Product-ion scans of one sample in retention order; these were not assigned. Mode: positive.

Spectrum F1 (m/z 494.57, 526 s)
494.56   1000 / 494.38   266 / 492.32   99 / 466.25   97 / 381.29   145 / 372.51   97 / 352.18   95 / 288.92   238 / 165.09   95 / 140.14   97

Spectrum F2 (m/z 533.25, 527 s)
533.25   1000 / 517.25   26 / 516.25   64 / 515.24   154 / 505.26   17 / 501.22   30 / 500.22   38 / 489.23   13 / 477.26   14 / 477.24   18

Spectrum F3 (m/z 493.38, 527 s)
493.38   1000 / 493.24   81 / 471.31   75 / 453.22   65 / 442.23   65 / 381.31   74 / 334.48   77 / 289.92   112 / 241.27   67 / 158.96   70

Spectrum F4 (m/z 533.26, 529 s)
533.26   1000 / 518.24   12 / 517.26   21 / 516.24   75 / 515.24   143 / 505.26   27 / 500.22   36 / 487.25   12 / 485.19   20 / 477.26   13

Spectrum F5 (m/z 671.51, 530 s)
671.71   45 / 671.50   1000 / 636.39   41 / 522.63   46 / 478.58   37 / 468.75   37 / 413.04   37 / 288.93   71 / 272.17   36 / 158.97   39

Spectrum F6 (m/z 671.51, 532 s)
671.51   1000 / 669.46   41 / 669.37   40 / 552.83   38 / 488.28   35 / 464.89   43 / 443.25   38 / 363.94   35 / 362.05   38 / 226.95   56

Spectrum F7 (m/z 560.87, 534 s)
561.12   804 / 560.53   750 / 514.22   786 / 460.77   875 / 356.91   714 / 289.93   786 / 247.13   1000 / 231.14   839 / 226.95   893 / 183.12   857

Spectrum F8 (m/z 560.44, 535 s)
560.43   1000 / 560.12   500 / 525.34   177 / 400.20   203 / 356.91   173 / 321.65   203 / 288.92   720 / 260.08   227 / 226.96   257 / 151.11   213

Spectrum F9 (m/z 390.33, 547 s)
390.33   1000 / 388.39   43 / 388.29   53 / 377.21   49 / 363.88   41 / 331.89   50 / 321.02   46 / 186.60   46 / 166.09   44 / 149.02   48

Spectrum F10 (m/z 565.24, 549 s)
565.24   1000 / 538.26   117 / 537.25   170 / 522.25   121 / 521.26   243 / 503.24   284 / 493.27   227 / 492.23   117 / 478.26   119 / 226.96   263

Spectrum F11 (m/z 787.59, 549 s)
787.75   57 / 787.59   1000 / 727.74   57 / 708.79   70 / 654.76   56 / 373.19   57 / 353.30   55 / 337.11   64 / 226.95   74 / 138.88   63

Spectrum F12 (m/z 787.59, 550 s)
787.59   1000 / 787.22   27 / 692.84   27 / 549.27   32 / 455.23   29 / 415.20   26 / 226.95   64 / 200.96   30 / 196.15   29 / 158.96   29

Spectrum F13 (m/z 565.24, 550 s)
565.24   1000 / 565.13   73 / 522.26   90 / 503.24   135 / 452.22   73 / 430.93   147 / 362.93   124 / 294.94   78 / 235.13   75 / 226.95   200

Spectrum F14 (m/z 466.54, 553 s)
466.82   61 / 466.60   61 / 466.53   1000 / 466.32   100 / 463.29   53 / 437.29   57 / 294.87   48 / 181.08   51 / 127.15   48 / 88.37   48

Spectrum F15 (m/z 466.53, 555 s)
466.53   1000 / 466.34   128 / 463.38   112 / 447.34   73 / 426.34   92 / 418.32   82 / 396.97   87 / 386.56   79 / 303.47   70 / 177.09   84

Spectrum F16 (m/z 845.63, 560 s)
845.76   71 / 845.63   1000 / 843.49   64 / 767.92   64 / 713.30   71 / 678.82   76 / 623.29   76 / 486.33   68 / 430.91   89 / 226.95   104

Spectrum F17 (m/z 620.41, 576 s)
620.41   1000 / 618.46   266 / 618.42   210 / 617.47   258 / 605.28   395 / 585.18   245 / 546.25   292 / 545.26   494 / 460.22   197 / 226.95   322

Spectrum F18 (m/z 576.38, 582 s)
576.38   665 / 574.46   382 / 574.27   109 / 573.45   1000 / 566.91   158 / 566.39   113 / 426.30   119 / 381.32   109 / 280.46   111 / 158.97   156

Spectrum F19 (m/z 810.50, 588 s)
810.50   1000 / 807.55   81 / 759.94   59 / 691.88   52 / 604.78   64 / 565.28   69 / 427.26   90 / 426.27   116 / 372.12   52 / 319.18   51

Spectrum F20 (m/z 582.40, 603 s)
582.69   51 / 582.40   1000 / 514.80   56 / 448.87   50 / 444.88   104 / 429.32   56 / 388.86   59 / 362.93   72 / 299.32   50 / 226.95   65

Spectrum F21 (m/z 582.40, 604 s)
582.40   1000 / 580.44   35 / 537.42   32 / 272.20   34 / 243.67   34 / 242.92   34 / 226.95   125 / 158.96   46 / 126.03   31 / 115.12   34

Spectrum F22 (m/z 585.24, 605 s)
584.89   70 / 583.40   153 / 582.90   602 / 582.40   1000 / 503.81   59 / 493.56   59 / 388.89   59 / 226.95   78 / 215.14   67 / 165.00   61

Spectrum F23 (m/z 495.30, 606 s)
495.57   239 / 495.30   1000 / 495.24   22 / 493.56   22 / 362.92   33 / 331.82   15 / 294.94   23 / 270.32   15 / 226.95   145 / 158.96   20

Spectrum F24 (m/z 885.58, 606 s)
885.58   132 / 496.30   194 / 495.56   116 / 495.30   1000 / 494.57   433 / 413.27   296 / 410.72   95 / 410.47   87 / 301.14   97 / 226.95   173

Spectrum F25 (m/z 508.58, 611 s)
508.79   105 / 508.58   1000 / 469.37   84 / 461.33   86 / 371.17   119 / 360.33   88 / 306.89   139 / 219.89   104 / 208.17   98 / 124.64   115

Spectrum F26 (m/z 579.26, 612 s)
579.26   1000 / 577.34   572 / 576.44   361 / 536.27   457 / 535.27   447 / 504.25   615 / 503.24   774 / 376.90   394 / 306.89   370 / 252.88   370

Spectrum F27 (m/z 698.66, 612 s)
566.88   153 / 498.90   129 / 430.91   353 / 363.34   85 / 362.93   82 / 361.32   489 / 360.32   1000 / 226.95   177 / 158.96   221 / 109.10   79

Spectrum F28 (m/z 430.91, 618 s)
360.34   87 / 360.31   127 / 340.79   76 / 327.85   76 / 308.88   73 / 294.95   84 / 226.95   1000 / 168.89   109 / 158.96   164 / 85.06   115

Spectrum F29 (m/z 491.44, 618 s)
491.44   1000 / 489.39   255 / 489.34   194 / 488.84   356 / 360.33   219 / 354.27   194 / 270.31   288 / 242.29   201 / 226.95   198 / 216.92   237

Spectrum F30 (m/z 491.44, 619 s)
491.44   1000 / 491.09   230 / 489.34   335 / 488.34   445 / 471.69   258 / 469.82   254 / 385.52   268 / 270.31   435 / 242.83   263 / 109.29   225

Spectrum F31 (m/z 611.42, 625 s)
611.74   21 / 611.42   1000 / 609.63   20 / 609.45   19 / 608.95   19 / 600.95   27 / 510.34   19 / 277.17   22 / 226.96   44 / 214.17   25

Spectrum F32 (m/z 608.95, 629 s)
608.99   710 / 600.93   724 / 577.84   592 / 504.41   750 / 436.30   1000 / 285.02   592 / 272.20   645 / 226.95   1000 / 214.65   592 / 200.95   619

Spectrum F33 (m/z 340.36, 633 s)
340.36   1000 / 338.34   250 / 320.03   53 / 303.31   71 / 263.11   46 / 211.21   53 / 188.32   52 / 186.38   48 / 170.16   53 / 121.10   58

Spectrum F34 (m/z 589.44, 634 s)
589.44   1000 / 587.55   143 / 388.85   54 / 354.02   45 / 320.86   69 / 278.60   47 / 250.88   45 / 226.95   138 / 158.96   68 / 130.33   51

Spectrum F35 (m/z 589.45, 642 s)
589.44   1000 / 589.19   38 / 587.55   61 / 587.41   45 / 568.03   41 / 456.84   38 / 388.85   61 / 252.88   66 / 226.95   51 / 158.96   42

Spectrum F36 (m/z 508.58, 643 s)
508.58   1000 / 506.78   84 / 471.26   89 / 426.79   84 / 327.20   84 / 308.96   100 / 307.45   88 / 260.89   84 / 184.89   86 / 95.09   98

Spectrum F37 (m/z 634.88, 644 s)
632.44   114 / 566.89   84 / 498.89   190 / 431.92   70 / 430.91   854 / 363.93   71 / 362.92   1000 / 294.94   63 / 226.95   943 / 158.96   180

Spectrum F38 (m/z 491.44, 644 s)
491.45   1000 / 489.30   258 / 488.84   156 / 450.34   119 / 404.99   117 / 361.74   122 / 271.26   126 / 231.16   122 / 216.93   114 / 210.12   119

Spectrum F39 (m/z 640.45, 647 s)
640.44   1000 / 638.45   34 / 529.38   31 / 506.32   37 / 462.94   30 / 330.24   30 / 249.11   31 / 242.94   36 / 158.96   33 / 143.14   31

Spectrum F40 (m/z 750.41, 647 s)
750.50   125 / 747.87   140 / 746.84   213 / 712.38   261 / 711.38   478 / 710.38   560 / 709.38   1000 / 695.36   109 / 693.35   113 / 226.95   324

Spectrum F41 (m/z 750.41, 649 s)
750.47   134 / 746.84   160 / 712.38   242 / 711.38   598 / 710.38   491 / 709.38   1000 / 693.35   114 / 430.92   111 / 226.95   234 / 158.96   126

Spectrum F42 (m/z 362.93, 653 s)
362.67   42 / 361.33   65 / 361.24   64 / 360.33   83 / 360.23   46 / 291.22   43 / 226.95   1000 / 194.74   47 / 159.97   94 / 158.96   410

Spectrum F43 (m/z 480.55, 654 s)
480.55   1000 / 480.49   76 / 480.33   80 / 464.51   76 / 462.01   90 / 441.30   78 / 415.26   88 / 316.84   78 / 228.06   82 / 216.38   76

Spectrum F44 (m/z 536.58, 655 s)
536.58   1000 / 534.57   159 / 533.33   108 / 491.34   104 / 471.81   108 / 403.39   94 / 284.29   356 / 254.28   147 / 230.93   92 / 158.96   108

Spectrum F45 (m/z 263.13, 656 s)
263.13   1000 / 263.08   50 / 263.02   58 / 261.13   871 / 252.87   52 / 191.25   57 / 185.58   65 / 130.09   58 / 113.56   60 / 111.04   57

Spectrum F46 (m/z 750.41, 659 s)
750.40   30 / 747.85   28 / 746.85   25 / 713.39   66 / 712.38   224 / 711.38   646 / 710.38   685 / 709.38   1000 / 695.35   23 / 226.95   73

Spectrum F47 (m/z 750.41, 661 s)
713.39   37 / 712.38   181 / 711.38   393 / 710.38   333 / 709.38   1000 / 693.35   29 / 226.95   26

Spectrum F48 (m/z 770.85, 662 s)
702.86   207 / 634.85   117 / 566.89   261 / 498.90   374 / 473.07   118 / 430.91   404 / 417.01   165 / 227.95   115 / 226.95   1000 / 158.96   268

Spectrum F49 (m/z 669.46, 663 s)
669.46   1000 / 667.46   212 / 558.56   129 / 498.89   195 / 430.91   244 / 362.93   428 / 242.61   102 / 226.95   595 / 214.16   127 / 158.96   99

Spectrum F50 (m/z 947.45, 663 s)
947.45   1000 / 567.90   59 / 438.52   79 / 438.50   60 / 430.92   59 / 369.81   56 / 363.94   61 / 362.92   72 / 226.95   125 / 158.97   98

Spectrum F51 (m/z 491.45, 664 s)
491.44   1000 / 491.28   176 / 489.52   189 / 489.31   173 / 455.27   157 / 329.18   164 / 280.91   164 / 270.31   239 / 268.30   164 / 226.94   164

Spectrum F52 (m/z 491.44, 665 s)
491.44   1000 / 489.48   75 / 489.42   143 / 489.33   89 / 488.84   125 / 488.35   96 / 354.89   65 / 242.28   63 / 226.95   71 / 216.92   160

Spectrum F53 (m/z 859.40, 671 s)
859.40   1000 / 750.52   121 / 703.89   112 / 583.94   121 / 583.90   125 / 374.19   110 / 348.80   100 / 320.87   165 / 226.95   398 / 49.90   96

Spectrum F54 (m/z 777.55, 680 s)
777.55   1000 / 777.42   89 / 774.85   79 / 774.36   91 / 773.36   107 / 770.89   75 / 371.17   82 / 362.92   95 / 226.95   134 / 152.65   88

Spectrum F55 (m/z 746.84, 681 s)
746.84   44 / 744.55   39 / 711.38   193 / 710.38   301 / 709.38   1000 / 695.36   24 / 693.35   54 / 474.94   29 / 299.26   22 / 226.95   54

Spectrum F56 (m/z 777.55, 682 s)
777.69   92 / 777.55   1000 / 775.90   76 / 775.62   95 / 774.87   161 / 774.37   98 / 439.15   96 / 362.94   83 / 271.13   72 / 226.95   218

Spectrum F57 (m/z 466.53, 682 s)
466.82   96 / 466.53   1000 / 466.14   100 / 464.52   94 / 430.91   122 / 362.92   140 / 242.29   112 / 226.95   219 / 158.97   83 / 90.98   112

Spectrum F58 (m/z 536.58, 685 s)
536.58   1000 / 536.47   120 / 534.59   91 / 533.55   115 / 530.37   75 / 327.35   76 / 284.30   300 / 236.25   72 / 196.05   79 / 185.01   68

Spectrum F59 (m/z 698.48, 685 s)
698.71   90 / 698.49   1000 / 566.89   477 / 498.90   155 / 430.92   434 / 369.29   93 / 362.93   342 / 226.95   842 / 158.97   148 / 125.14   101

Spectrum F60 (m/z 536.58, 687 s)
536.58   1000 / 534.57   77 / 495.13   61 / 478.02   58 / 471.79   57 / 372.18   58 / 284.29   114 / 282.27   58 / 226.95   101 / 185.14   65

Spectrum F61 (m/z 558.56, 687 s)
558.56   1000 / 555.86   85 / 516.50   214 / 362.94   113 / 350.04   97 / 284.91   90 / 283.18   92 / 226.95   252 / 225.96   85 / 219.10   92

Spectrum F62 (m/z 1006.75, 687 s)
838.83   120 / 770.86   116 / 566.89   217 / 494.59   138 / 494.55   158 / 489.41   126 / 464.86   110 / 441.09   105 / 430.91   243 / 226.95   1000

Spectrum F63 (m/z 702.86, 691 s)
700.00   392 / 699.49   479 / 698.99   491 / 566.89   289 / 498.90   353 / 430.91   1000 / 362.93   328 / 294.94   215 / 226.95   962 / 158.97   387

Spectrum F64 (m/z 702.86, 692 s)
699.99   168 / 699.49   426 / 698.99   490 / 566.88   308 / 498.90   390 / 431.92   149 / 430.91   1000 / 362.93   368 / 226.95   555 / 158.96   211

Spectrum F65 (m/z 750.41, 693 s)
747.86   109 / 712.39   230 / 711.38   457 / 710.38   584 / 709.38   1000 / 694.34   147 / 495.58   106 / 430.91   126 / 226.95   121 / 158.97   127

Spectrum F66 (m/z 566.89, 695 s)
565.38   87 / 498.90   96 / 432.92   86 / 430.91   668 / 364.93   88 / 363.93   139 / 362.93   947 / 294.94   173 / 226.95   1000 / 158.96   271

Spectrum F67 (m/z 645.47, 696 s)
645.55   103 / 645.47   1000 / 645.38   83 / 544.54   104 / 498.94   79 / 430.94   103 / 403.37   87 / 226.95   96 / 176.83   96 / 158.97   90

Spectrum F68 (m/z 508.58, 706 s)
508.58   1000 / 508.43   122 / 506.56   156 / 505.54   147 / 274.78   103 / 256.30   122 / 245.16   103 / 228.24   116 / 226.96   202 / 173.12   105

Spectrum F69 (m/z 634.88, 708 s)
566.89   125 / 498.90   243 / 432.92   70 / 431.91   114 / 430.91   1000 / 363.93   101 / 362.93   685 / 294.94   95 / 226.95   957 / 158.96   243

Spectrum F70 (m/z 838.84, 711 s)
770.84   110 / 702.86   314 / 634.87   277 / 566.89   508 / 498.89   123 / 430.91   215 / 362.92   175 / 226.95   1000 / 226.67   105 / 158.96   118

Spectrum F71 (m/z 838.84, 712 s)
838.66   137 / 770.84   131 / 702.86   346 / 634.88   240 / 566.89   449 / 498.90   151 / 430.91   199 / 362.92   351 / 294.95   196 / 226.95   1000

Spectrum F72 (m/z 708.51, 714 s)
708.51   790 / 664.45   255 / 663.45   857 / 607.39   199 / 552.33   297 / 551.33   496 / 496.27   333 / 495.27   1000 / 439.20   238 / 226.95   207

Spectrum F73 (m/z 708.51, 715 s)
708.51   988 / 664.46   361 / 663.46   679 / 607.39   239 / 552.33   266 / 551.33   605 / 497.27   230 / 496.27   457 / 495.26   1000 / 439.20   189

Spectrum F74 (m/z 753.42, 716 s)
751.46   143 / 749.49   125 / 712.39   194 / 711.37   222 / 710.38   294 / 709.38   494 / 687.44   251 / 686.44   583 / 685.43   1000 / 226.95   182

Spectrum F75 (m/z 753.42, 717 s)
753.41   147 / 713.38   129 / 712.38   222 / 711.38   280 / 710.38   192 / 709.38   327 / 687.44   115 / 686.44   519 / 685.44   1000 / 226.95   343

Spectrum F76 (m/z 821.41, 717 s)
821.58   104 / 752.52   118 / 687.42   141 / 686.44   471 / 685.43   1000 / 537.56   102 / 488.83   108 / 430.91   120 / 226.95   373 / 162.12   104

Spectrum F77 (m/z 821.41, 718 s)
821.60   124 / 819.59   163 / 687.44   185 / 686.44   450 / 685.43   1000 / 561.84   113 / 488.38   113 / 243.93   109 / 226.95   528 / 164.15   152

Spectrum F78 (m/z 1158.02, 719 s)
685.45   193 / 498.91   125 / 496.57   100 / 495.57   397 / 494.56   1000 / 493.47   122 / 430.91   115 / 362.93   232 / 226.95   335 / 158.97   97

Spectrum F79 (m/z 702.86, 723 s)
702.59   131 / 699.67   68 / 663.61   70 / 635.03   73 / 567.02   276 / 499.02   383 / 431.02   1000 / 363.01   264 / 227.00   463 / 159.00   127

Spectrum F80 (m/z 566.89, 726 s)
566.62   79 / 432.92   37 / 431.92   55 / 430.92   505 / 363.93   63 / 362.93   1000 / 294.94   191 / 227.95   45 / 226.95   702 / 158.97   111

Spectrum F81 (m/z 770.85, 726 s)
634.88   101 / 566.89   232 / 517.25   96 / 516.24   226 / 515.24   468 / 498.90   325 / 430.91   196 / 362.93   103 / 226.95   1000 / 158.96   258

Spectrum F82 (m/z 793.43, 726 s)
793.43   95 / 538.22   599 / 537.22   1000 / 516.24   232 / 515.24   401 / 487.24   112 / 362.93   106 / 252.87   109 / 226.95   223 / 158.96   109

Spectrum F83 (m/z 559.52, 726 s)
559.51   1000 / 559.39   259 / 525.32   78 / 516.51   133 / 502.89   79 / 490.99   67 / 352.89   129 / 218.92   81 / 216.92   121 / 90.98   65

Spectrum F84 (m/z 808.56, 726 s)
806.58   157 / 805.58   309 / 702.86   86 / 430.91   104 / 226.95   194 / 200.95   111 / 158.96   109 / 150.13   92 / 147.12   145 / 146.12   1000

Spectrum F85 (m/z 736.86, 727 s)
736.48   135 / 733.53   189 / 702.85   168 / 566.90   312 / 430.98   114 / 430.91   495 / 362.93   284 / 329.26   114 / 226.95   1000 / 158.96   275

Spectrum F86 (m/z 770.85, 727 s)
702.87   236 / 634.87   334 / 566.89   392 / 516.24   274 / 515.24   512 / 499.91   132 / 498.90   1000 / 430.92   854 / 362.92   438 / 226.95   864

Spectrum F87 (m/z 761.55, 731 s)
761.55   1000 / 758.03   82 / 732.79   88 / 727.98   90 / 488.88   91 / 420.89   127 / 296.32   87 / 228.95   85 / 226.95   339 / 158.96   111

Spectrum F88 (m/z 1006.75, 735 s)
1002.70   158 / 702.85   143 / 634.87   125 / 566.89   232 / 482.53   121 / 432.93   129 / 430.91   193 / 255.03   154 / 226.95   1000 / 158.96   189

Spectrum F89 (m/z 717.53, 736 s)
717.53   1000 / 447.91   155 / 243.94   91 / 242.93   212 / 228.95   89 / 226.95   147 / 203.10   95 / 167.99   93 / 158.96   98 / 85.25   100

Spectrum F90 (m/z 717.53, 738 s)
717.53   1000 / 714.63   112 / 587.54   108 / 447.89   174 / 362.93   156 / 310.92   122 / 226.95   343 / 173.16   112 / 173.10   112 / 158.96   222

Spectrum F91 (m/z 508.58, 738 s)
508.82   92 / 508.58   1000 / 506.56   111 / 494.49   159 / 491.48   102 / 464.53   90 / 302.97   90 / 256.26   115 / 226.95   203 / 158.96   94

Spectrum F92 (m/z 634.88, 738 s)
634.50   62 / 566.89   118 / 498.90   131 / 430.92   789 / 362.93   1000 / 311.30   62 / 294.94   118 / 282.31   55 / 226.95   748 / 158.96   214

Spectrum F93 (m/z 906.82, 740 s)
838.86   119 / 770.84   230 / 702.87   269 / 634.88   242 / 568.88   127 / 430.91   334 / 362.92   216 / 294.94   130 / 226.95   1000 / 158.96   353

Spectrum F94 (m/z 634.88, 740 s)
566.89   126 / 498.90   164 / 431.92   113 / 430.91   466 / 363.93   95 / 362.92   550 / 311.28   74 / 294.94   96 / 226.95   1000 / 158.96   355

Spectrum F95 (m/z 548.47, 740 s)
548.46   1000 / 546.48   164 / 545.55   125 / 545.37   176 / 464.52   109 / 327.30   133 / 326.30   261 / 298.27   230 / 271.25   148 / 270.24   328

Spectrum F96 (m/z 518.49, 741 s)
518.56   473 / 518.39   293 / 516.51   1000 / 275.14   293 / 270.28   300 / 262.27   360 / 244.94   287 / 226.95   914 / 158.97   453 / 141.09   353

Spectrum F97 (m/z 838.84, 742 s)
838.66   115 / 771.85   83 / 702.86   196 / 634.87   197 / 566.89   373 / 498.91   116 / 430.91   309 / 362.92   454 / 226.95   1000 / 158.96   271

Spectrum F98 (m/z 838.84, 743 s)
838.66   221 / 702.87   548 / 634.88   281 / 567.90   189 / 566.89   608 / 498.91   490 / 430.92   246 / 362.93   425 / 226.95   1000 / 158.96   309

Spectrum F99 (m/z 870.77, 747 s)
702.86   198 / 634.88   168 / 566.89   149 / 498.90   132 / 430.91   219 / 362.93   385 / 294.93   198 / 226.95   1000 / 174.94   125 / 158.96   311

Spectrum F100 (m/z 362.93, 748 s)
363.24   59 / 363.17   35 / 362.69   51 / 361.27   47 / 361.15   45 / 227.95   82 / 227.00   54 / 226.95   1000 / 159.97   53 / 158.96   621

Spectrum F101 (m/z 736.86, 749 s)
736.49   203 / 702.87   242 / 567.91   135 / 566.90   153 / 498.90   142 / 430.92   472 / 362.92   207 / 294.94   192 / 226.95   1000 / 158.96   199

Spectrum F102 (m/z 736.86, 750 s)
736.48   166 / 566.89   132 / 498.90   205 / 430.91   446 / 401.01   116 / 363.93   245 / 362.93   202 / 226.95   1000 / 158.97   200 / 75.11   114

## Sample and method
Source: Cyanobacteria
Acquired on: maXis
Preparation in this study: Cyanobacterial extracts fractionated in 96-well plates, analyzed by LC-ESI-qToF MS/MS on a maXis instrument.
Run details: method: LC-ESI-qToF MS/MS, maXis
Study: Cyanobacteria
Repository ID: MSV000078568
